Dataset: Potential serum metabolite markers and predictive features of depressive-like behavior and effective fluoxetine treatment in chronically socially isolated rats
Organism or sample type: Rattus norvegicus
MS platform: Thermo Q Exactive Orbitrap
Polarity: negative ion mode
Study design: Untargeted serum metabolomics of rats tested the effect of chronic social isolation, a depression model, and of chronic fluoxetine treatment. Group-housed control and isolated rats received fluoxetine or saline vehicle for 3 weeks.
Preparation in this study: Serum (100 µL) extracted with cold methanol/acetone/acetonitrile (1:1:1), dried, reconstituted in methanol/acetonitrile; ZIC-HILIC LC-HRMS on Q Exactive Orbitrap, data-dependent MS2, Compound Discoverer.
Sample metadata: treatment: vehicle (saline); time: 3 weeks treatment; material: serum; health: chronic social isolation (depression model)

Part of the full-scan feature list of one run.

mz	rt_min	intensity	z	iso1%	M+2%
213.0862	16.94	1.8e5	-	-	-
129.9770	16.94	1.4e5	-	-	-
153.1135	16.94	1.3e5	-	-	-
391.1284	16.94	1.2e5	1	15	-
332.0317	16.94	9.6e4	-	-	-
149.0465	16.94	9.1e4	-	-	-
293.1758	16.94	8.5e4	1	18	-
280.9995	16.94	7.3e4	-	-	-
172.9587	16.94	6.9e4	-	-	-
432.1314	16.94	5.8e4	-	-	-
230.0760	16.94	5.1e4	-	-	-
257.1121	16.94	3.2e4	-	-	-
154.9485	16.94	3.0e4	-	-	-
218.9638	16.94	2.8e4	-	-	-
281.0731	16.94	2.5e4	-	-	-
459.1157	16.94	2.4e4	-	-	-
282.9968	16.94	2.3e4	-	-	-
359.0160	16.94	2.2e4	-	-	-
259.0781	16.94	1.9e4	-	-	-
247.1300	16.94	1.8e4	-	-	-
335.0545	16.94	1.8e4	-	-	-
277.1402	16.94	1.2e4	-	-	-
208.9351	16.94	9.8e3	-	-	-
219.0151	16.94	9.3e3	-	-	-
236.1057	16.94	9.1e3	-	-	-
221.1550	16.94	9.1e3	-	-	-
78.9594	16.94	8.0e3	-	-	-
158.0469	16.94	7.3e3	-	-	-
154.0522	16.94	7.2e3	-	-	-
221.0127	17.00	8.3e4	-	-	-
203.9372	17.00	3.1e4	-	-	-
270.9707	17.00	2.2e4	-	-	-
213.9112	17.00	2.0e4	-	-	-
132.0315	17.00	1.5e4	-	-	-
308.0185	17.00	1.1e4	-	-	-
503.1418	17.00	1.1e4	-	-	-
140.0113	17.00	9.0e3	-	-	-
289.0490	17.00	8.6e3	-	-	-
166.0448	17.00	8.4e3	-	-	-
217.1198	17.00	8.2e3	-	-	-
